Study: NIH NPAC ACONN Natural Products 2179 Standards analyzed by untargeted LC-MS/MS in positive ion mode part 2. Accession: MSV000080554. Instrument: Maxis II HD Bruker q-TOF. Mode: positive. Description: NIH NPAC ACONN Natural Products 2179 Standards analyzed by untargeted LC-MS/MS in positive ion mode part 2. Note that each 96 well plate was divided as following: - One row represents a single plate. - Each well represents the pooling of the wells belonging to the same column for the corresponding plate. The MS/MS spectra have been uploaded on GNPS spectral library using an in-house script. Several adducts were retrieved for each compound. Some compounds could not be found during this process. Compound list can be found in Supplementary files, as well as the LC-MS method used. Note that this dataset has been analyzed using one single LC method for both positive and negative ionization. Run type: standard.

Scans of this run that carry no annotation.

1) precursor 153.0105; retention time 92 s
BEGIN PEAKS
74.930=144
78.994=459
88.960=91
90.981=101
92.008=109
94.976=85
97.008=999
101.014=325
104.993=357
105.993=82
106.977=228
110.020=369
123.006=455
140.984=266
141.015=775
141.989=307
142.935=97
150.955=87
END PEAKS

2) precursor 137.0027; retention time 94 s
BEGIN PEAKS
76.978=91
77.988=138
78.008=55
79.020=94
84.068=59
86.005=610
86.994=253
87.929=237
87.995=89
95.009=999
95.998=526
97.002=181
99.006=73
101.997=68
104.016=564
113.020=80
116.005=316
117.984=66
END PEAKS

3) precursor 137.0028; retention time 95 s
BEGIN PEAKS
73.989=63
74.009=70
76.996=57
77.989=532
80.010=49
86.004=467
86.099=59
86.864=59
86.994=999
88.004=101
94.981=48
95.010=944
95.999=718
97.002=66
104.013=360
109.990=51
116.005=318
125.012=55
END PEAKS

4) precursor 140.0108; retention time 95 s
BEGIN PEAKS
78.998=60
81.004=102
88.991=156
97.007=999
97.030=145
99.002=542
108.999=46
110.991=105
115.008=158
117.016=66
119.016=132
120.964=80
120.982=121
122.969=125
122.987=127
124.962=418
125.977=74
127.960=228
END PEAKS

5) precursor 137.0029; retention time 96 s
BEGIN PEAKS
76.996=247
77.989=306
78.015=57
86.003=245
86.993=999
88.928=58
90.941=43
95.009=867
95.999=643
96.999=118
102.955=97
104.011=450
105.015=138
106.999=104
108.009=58
116.007=60
119.916=46
129.020=57
END PEAKS

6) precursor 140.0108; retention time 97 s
BEGIN PEAKS
78.998=999
80.994=252
90.987=326
95.012=148
97.008=671
99.005=622
101.004=145
104.972=64
106.964=334
109.002=324
110.998=219
124.966=666
END PEAKS

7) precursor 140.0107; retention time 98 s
BEGIN PEAKS
79.001=511
97.008=999
99.004=599
99.988=183
100.014=217
104.965=145
106.953=383
106.996=433
108.987=105
109.049=192
110.012=267
110.986=134
117.012=214
120.938=137
120.979=192
122.968=484
123.957=223
128.999=149
END PEAKS

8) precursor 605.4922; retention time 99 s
BEGIN PEAKS
137.924=122
152.949=359
153.010=55
154.944=54
155.936=194
168.965=97
170.958=999
173.950=65
188.969=185
247.935=100
433.942=79
536.485=152
545.490=762
545.993=252
546.488=148
565.965=79
566.498=54
575.491=94
END PEAKS

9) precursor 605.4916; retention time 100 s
BEGIN PEAKS
137.924=82
152.949=406
154.944=66
155.935=254
168.965=51
170.957=999
172.955=65
173.946=51
188.969=215
247.936=79
321.929=49
453.956=62
536.490=87
545.491=819
545.996=80
546.488=86
565.969=98
575.488=155
END PEAKS

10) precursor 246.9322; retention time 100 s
BEGIN PEAKS
90.903=206
97.007=50
108.915=91
125.001=190
125.975=94
140.997=205
143.012=407
143.985=256
153.895=295
159.007=999
160.003=103
168.918=330
168.991=292
171.903=406
186.930=419
187.002=721
189.914=195
204.935=52
END PEAKS

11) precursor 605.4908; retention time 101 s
BEGIN PEAKS
137.923=89
152.947=504
153.943=67
155.935=217
168.964=76
170.957=999
171.957=62
172.954=60
175.988=65
188.972=114
247.936=144
321.931=127
536.488=72
545.490=728
545.980=142
546.494=80
565.965=89
575.487=134
END PEAKS

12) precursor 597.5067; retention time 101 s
BEGIN PEAKS
170.959=152
172.990=59
247.933=104
250.915=60
259.955=69
321.928=79
342.342=64
395.432=52
433.951=67
489.489=62
498.505=64
507.505=72
519.488=323
528.498=999
529.001=332
537.478=101
545.975=97
565.964=86
END PEAKS

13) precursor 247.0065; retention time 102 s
BEGIN PEAKS
90.903=57
108.913=118
118.913=60
125.000=157
125.967=47
140.996=253
143.012=705
143.982=313
153.895=201
159.007=999
168.917=216
168.994=468
171.906=572
186.928=715
187.002=586
189.917=117
191.903=44
204.941=61
END PEAKS

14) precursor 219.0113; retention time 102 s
BEGIN PEAKS
97.009=129
98.975=42
99.001=79
115.021=49
121.004=49
125.973=73
140.997=110
143.981=501
144.967=40
145.977=67
158.913=62
159.008=999
162.977=55
164.018=42
176.982=65
200.997=93
203.996=55
219.010=101
END PEAKS

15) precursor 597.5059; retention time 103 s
BEGIN PEAKS
136.975=187
152.950=76
154.984=78
170.956=169
172.995=77
245.938=66
247.935=136
442.493=67
453.950=82
498.503=99
507.514=123
519.489=100
528.500=999
528.716=64
528.997=329
529.500=72
537.489=67
545.497=94
END PEAKS

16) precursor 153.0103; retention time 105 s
BEGIN PEAKS
74.929=87
76.964=75
78.996=796
79.020=118
88.993=228
90.980=168
97.009=999
101.014=208
104.996=265
109.011=217
110.020=305
118.021=147
122.972=101
123.008=512
124.987=87
140.980=392
141.015=431
141.991=220
END PEAKS

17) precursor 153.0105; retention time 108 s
BEGIN PEAKS
78.997=513
79.017=79
90.980=73
97.008=999
101.013=285
104.996=272
109.009=130
110.019=274
115.021=86
118.017=195
123.007=255
132.016=83
136.967=65
139.004=102
140.981=461
141.018=328
141.985=96
143.965=72
END PEAKS

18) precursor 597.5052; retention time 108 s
BEGIN PEAKS
95.010=109
136.974=72
152.947=68
154.986=99
170.958=64
172.995=102
186.995=62
247.934=56
395.481=68
442.493=67
451.487=87
498.496=112
507.511=120
519.495=146
528.496=999
528.998=146
537.500=97
545.957=83
END PEAKS

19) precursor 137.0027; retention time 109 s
BEGIN PEAKS
70.961=43
71.915=48
77.987=264
78.996=62
86.005=220
86.993=941
87.912=45
87.994=41
88.996=53
90.001=101
95.009=999
95.133=40
95.999=934
97.004=110
104.015=572
105.005=70
118.997=48
125.011=89
END PEAKS

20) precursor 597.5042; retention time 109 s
BEGIN PEAKS
136.976=109
150.964=62
154.988=99
170.959=140
188.969=81
321.932=114
453.941=60
498.499=66
507.499=61
519.496=210
520.001=112
528.500=999
529.004=206
537.504=187
538.003=93
545.961=69
546.957=60
565.966=68
END PEAKS

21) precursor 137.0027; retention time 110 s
BEGIN PEAKS
76.999=84
77.987=182
82.967=55
86.003=117
86.878=110
86.993=999
88.000=55
95.010=933
95.115=72
95.907=41
95.999=729
97.005=66
103.993=45
104.015=386
107.999=48
116.006=149
120.966=48
125.009=88
END PEAKS

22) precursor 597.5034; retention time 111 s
BEGIN PEAKS
152.949=78
154.988=114
170.957=98
330.698=79
451.497=64
453.950=88
472.492=51
507.503=183
507.998=65
519.498=288
519.991=55
528.498=999
528.996=201
529.499=131
530.878=40
537.498=88
545.940=50
565.976=76
END PEAKS

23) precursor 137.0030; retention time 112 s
BEGIN PEAKS
76.997=106
77.987=203
81.997=47
86.004=362
86.993=952
87.927=61
90.952=44
93.039=45
94.907=58
95.009=999
95.999=699
96.999=80
104.016=429
105.014=57
107.054=44
108.998=43
116.006=228
125.011=116
END PEAKS

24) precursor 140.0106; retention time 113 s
BEGIN PEAKS
78.997=204
80.991=82
88.993=129
90.990=317
97.009=834
99.002=999
106.954=227
107.960=94
115.016=94
117.014=116
118.994=170
122.020=86
122.988=166
124.966=207
125.001=200
125.957=160
127.950=85
129.092=94
END PEAKS

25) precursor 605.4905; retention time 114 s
BEGIN PEAKS
137.925=155
152.949=456
153.937=64
154.945=72
155.935=282
168.964=89
170.958=999
172.953=66
188.969=203
247.931=78
319.934=93
453.951=83
536.481=86
544.496=127
545.491=762
545.992=160
546.500=63
575.488=85
END PEAKS

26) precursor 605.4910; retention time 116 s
BEGIN PEAKS
137.924=111
152.949=433
155.934=130
156.939=51
168.960=50
170.958=999
171.961=55
172.958=72
188.967=119
247.932=103
342.913=72
545.485=695
545.988=246
546.484=80
565.967=96
566.487=112
575.493=121
576.498=54
END PEAKS

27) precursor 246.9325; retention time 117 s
BEGIN PEAKS
90.904=322
108.912=93
118.910=80
125.001=243
127.988=58
140.996=184
143.013=432
143.984=617
153.894=336
159.008=999
168.920=336
168.993=403
171.905=757
186.929=814
187.002=510
187.931=74
189.914=281
204.939=146
END PEAKS

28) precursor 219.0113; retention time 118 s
BEGIN PEAKS
79.001=57
90.979=45
97.009=115
98.976=35
99.003=45
105.046=38
117.067=30
122.987=52
123.976=65
125.973=44
140.995=94
143.934=68
143.980=261
158.954=186
159.007=999
160.003=107
160.951=33
183.033=41
END PEAKS

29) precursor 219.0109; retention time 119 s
BEGIN PEAKS
80.974=45
97.008=92
99.004=51
138.941=44
140.997=316
143.930=120
143.984=407
145.937=45
153.926=47
158.955=137
159.007=999
161.002=85
161.993=51
163.995=68
164.970=49
168.946=91
200.999=151
219.010=250
END PEAKS

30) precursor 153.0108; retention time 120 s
BEGIN PEAKS
74.932=82
78.997=212
79.024=158
90.979=103
92.009=70
97.008=999
101.014=99
104.995=206
108.960=63
108.985=197
110.020=364
118.017=199
122.985=57
123.006=326
130.950=67
139.000=141
140.979=144
141.017=235
END PEAKS

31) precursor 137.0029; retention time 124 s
BEGIN PEAKS
76.997=45
77.988=226
78.983=47
78.994=65
80.996=51
86.003=308
86.993=824
87.927=52
87.995=58
88.013=41
95.009=999
95.999=875
97.002=75
104.014=559
105.020=36
108.010=48
116.005=118
125.010=60
END PEAKS

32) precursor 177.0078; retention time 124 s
BEGIN PEAKS
86.003=368
86.993=91
88.000=39
95.009=999
96.006=366
97.007=71
104.015=598
105.012=86
106.011=39
107.996=41
108.995=106
116.005=173
117.004=159
118.002=130
125.011=65
126.007=42
146.010=51
147.005=69
END PEAKS

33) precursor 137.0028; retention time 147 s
BEGIN PEAKS
76.997=44
77.988=234
85.989=55
86.004=212
86.993=775
88.003=53
95.009=638
95.999=999
97.000=124
99.004=122
103.008=50
104.013=272
107.002=63
107.990=46
108.010=73
110.132=42
116.006=290
125.012=49
END PEAKS

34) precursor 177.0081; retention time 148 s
BEGIN PEAKS
76.998=89
86.003=236
86.992=117
88.000=73
95.010=999
96.005=296
97.005=85
104.014=503
105.013=189
108.994=60
109.991=34
116.006=227
117.003=145
118.002=70
125.010=108
126.010=74
146.008=41
147.006=69
END PEAKS

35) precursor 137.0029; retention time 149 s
BEGIN PEAKS
71.009=36
76.998=68
77.972=39
77.987=262
86.004=183
86.992=867
87.086=38
87.997=37
95.009=999
95.117=35
95.998=983
96.998=68
104.014=530
107.973=35
108.009=45
116.006=348
118.949=43
125.012=84
END PEAKS

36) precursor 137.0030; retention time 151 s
BEGIN PEAKS
74.053=53
77.968=60
77.989=441
81.095=44
86.003=273
86.993=999
94.036=50
95.009=721
95.976=58
95.998=877
97.001=125
102.945=80
104.013=387
108.010=70
108.994=49
113.019=45
116.007=87
125.012=109
END PEAKS

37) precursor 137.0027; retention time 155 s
BEGIN PEAKS
76.028=42
76.997=65
77.987=310
79.022=40
86.003=232
86.993=999
87.994=36
92.022=43
95.009=802
95.998=498
100.006=40
103.925=56
104.015=604
108.009=68
116.006=405
116.997=70
120.964=67
125.011=181
END PEAKS

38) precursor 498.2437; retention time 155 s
BEGIN PEAKS
98.974=469
109.101=228
116.986=316
121.102=467
123.115=206
133.101=316
134.995=325
147.117=405
158.999=621
159.120=261
161.132=271
176.990=735
177.009=752
195.002=999
203.183=360
219.015=667
237.014=281
279.039=359
END PEAKS

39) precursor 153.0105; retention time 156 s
BEGIN PEAKS
72.937=69
78.996=513
79.022=164
90.979=177
97.008=999
101.012=378
102.940=55
104.994=52
108.985=141
110.020=202
117.919=51
118.018=117
122.970=88
124.981=115
139.002=54
140.980=387
141.016=205
141.988=128
END PEAKS

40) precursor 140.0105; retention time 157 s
BEGIN PEAKS
78.996=659
80.993=141
81.015=126
90.987=154
92.117=195
97.007=999
99.005=919
101.988=128
104.959=135
106.954=122
110.010=753
110.997=136
111.023=129
120.011=286
124.966=433
125.001=149
126.962=199
127.954=193
END PEAKS

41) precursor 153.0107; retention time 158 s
BEGIN PEAKS
74.929=120
78.996=128
79.024=108
88.956=50
88.991=62
97.008=999
104.995=143
109.012=90
110.020=195
118.018=107
122.968=73
123.005=69
127.002=106
132.016=45
138.995=46
140.982=60
141.015=229
150.958=76
END PEAKS

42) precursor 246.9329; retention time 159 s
BEGIN PEAKS
90.902=129
108.914=87
125.001=115
126.925=55
140.997=273
143.012=343
143.984=267
153.894=508
154.896=58
159.008=999
168.919=533
168.991=367
171.904=773
173.902=68
186.928=831
187.003=481
189.917=66
204.944=92
END PEAKS

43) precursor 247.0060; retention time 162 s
BEGIN PEAKS
90.904=202
97.007=47
99.003=68
108.914=106
125.000=166
127.009=44
140.998=215
143.013=313
143.985=204
153.893=308
159.008=999
168.918=250
168.994=230
171.905=372
186.928=634
187.003=539
187.935=64
189.916=98
END PEAKS

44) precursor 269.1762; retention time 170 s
BEGIN PEAKS
79.054=571
81.071=573
91.055=397
93.071=327
105.051=275
107.086=420
117.071=255
121.099=204
131.085=322
146.944=210
149.135=441
157.010=168
159.119=599
160.124=157
161.134=222
177.129=195
197.017=165
269.177=999
END PEAKS

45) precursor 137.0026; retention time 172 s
BEGIN PEAKS
77.044=40
77.988=137
80.013=30
86.003=580
86.992=778
87.926=61
87.997=154
95.009=999
95.998=782
97.005=55
98.000=34
99.003=60
104.014=326
116.009=155
117.001=49
118.947=33
125.011=213
END PEAKS

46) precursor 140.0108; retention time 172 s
BEGIN PEAKS
76.959=138
78.889=193
79.010=176
81.017=170
92.987=236
97.009=999
99.003=870
106.000=130
106.952=203
108.969=151
109.012=307
109.945=81
110.009=426
122.970=153
124.966=246
125.005=292
125.972=378
127.989=100
END PEAKS

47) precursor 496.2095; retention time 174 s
BEGIN PEAKS
73.026=412
87.043=305
93.072=357
98.975=592
121.104=320
133.102=519
134.981=358
147.121=355
151.041=407
152.987=439
171.000=834
195.003=307
225.013=269
237.028=666
466.209=999
467.743=269
479.282=610
480.294=491
END PEAKS

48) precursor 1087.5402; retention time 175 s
BEGIN PEAKS
81.034=85
81.069=63
95.085=159
123.044=83
123.081=274
151.037=116
163.041=67
167.035=108
169.051=191
177.053=90
189.053=125
193.051=205
195.030=197
205.049=66
273.114=243
291.126=999
292.127=152
439.313=73
END PEAKS

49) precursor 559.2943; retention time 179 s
BEGIN PEAKS
79.021=999
95.086=74
107.086=66
109.102=61
123.119=78
135.119=44
149.133=46
153.128=82
179.106=75
205.124=62
219.140=53
245.155=39
261.189=40
289.217=211
290.221=45
301.216=288
302.219=72
319.229=178
END PEAKS

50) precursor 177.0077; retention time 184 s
BEGIN PEAKS
76.998=70
77.988=94
86.003=322
86.995=181
87.999=88
95.009=999
96.006=299
97.003=98
104.014=508
105.013=133
107.001=65
116.005=168
117.005=87
118.000=92
125.010=87
126.010=90
146.008=77
147.006=191
END PEAKS

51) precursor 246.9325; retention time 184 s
BEGIN PEAKS
86.004=48
90.902=215
92.901=56
108.918=46
109.980=66
125.001=274
126.926=112
141.000=98
143.013=365
143.984=279
153.893=412
159.007=999
168.916=298
168.993=114
171.905=573
186.929=680
187.001=380
189.911=187
END PEAKS

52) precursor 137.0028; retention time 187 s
BEGIN PEAKS
76.998=83
77.987=210
86.004=353
86.993=598
87.927=84
87.999=48
95.009=999
95.999=747
97.006=70
103.989=48
104.015=332
105.016=40
108.011=46
116.005=78
END PEAKS

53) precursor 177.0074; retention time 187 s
BEGIN PEAKS
76.999=54
77.987=46
86.004=346
86.997=97
87.996=88
91.054=51
95.009=999
96.007=361
104.015=441
105.015=104
108.994=47
116.006=197
117.004=178
117.998=102
125.013=90
126.009=119
146.010=59
147.006=115
END PEAKS

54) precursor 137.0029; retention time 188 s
BEGIN PEAKS
76.999=155
77.988=345
86.003=414
86.993=770
87.927=38
88.000=115
95.009=927
95.999=999
97.003=97
99.009=32
101.870=35
104.014=708
108.013=84
116.005=100
118.004=39
120.965=70
125.015=64
134.972=35
END PEAKS

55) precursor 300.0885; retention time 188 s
BEGIN PEAKS
104.046=52
109.028=54
119.080=46
122.059=68
129.070=44
137.030=53
141.013=37
141.058=473
169.057=110
184.073=126
240.065=83
265.041=34
268.014=49
268.062=471
269.064=64
271.052=45
286.073=999
287.074=154
END PEAKS

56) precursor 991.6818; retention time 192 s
BEGIN PEAKS
133.102=251
159.118=318
173.133=234
187.149=473
189.165=426
201.163=323
217.159=412
235.170=304
393.320=362
405.318=449
421.311=293
423.328=309
433.311=273
439.323=495
451.324=999
452.326=240
469.334=463
487.345=729
END PEAKS

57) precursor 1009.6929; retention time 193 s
BEGIN PEAKS
159.117=286
187.149=415
189.164=463
199.149=350
201.167=324
203.180=338
217.160=369
235.170=315
393.315=276
405.319=379
421.312=286
423.328=289
433.312=322
439.323=309
451.325=999
452.328=310
469.335=789
487.344=440
END PEAKS

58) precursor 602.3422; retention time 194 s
BEGIN PEAKS
95.085=413
107.086=438
109.103=499
119.085=320
329.165=435
377.129=310
389.201=409
407.214=918
463.110=251
484.326=251
493.326=240
502.329=252
524.322=367
524.826=386
543.303=488
561.314=310
563.331=999
563.841=577
END PEAKS

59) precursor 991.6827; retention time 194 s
BEGIN PEAKS
95.085=478
133.100=381
145.099=650
173.136=401
175.144=589
177.166=359
187.148=399
189.164=839
201.164=529
217.159=524
235.167=655
405.324=450
433.315=615
439.324=395
451.326=999
452.322=591
469.332=781
487.343=699
END PEAKS

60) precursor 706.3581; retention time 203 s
BEGIN PEAKS
79.020=224
93.067=212
175.075=267
183.082=180
185.059=140
217.126=166
231.105=322
241.127=175
245.126=147
283.180=290
285.146=152
301.183=425
345.182=209
358.202=149
362.202=999
363.207=276
440.967=157
647.015=166
END PEAKS
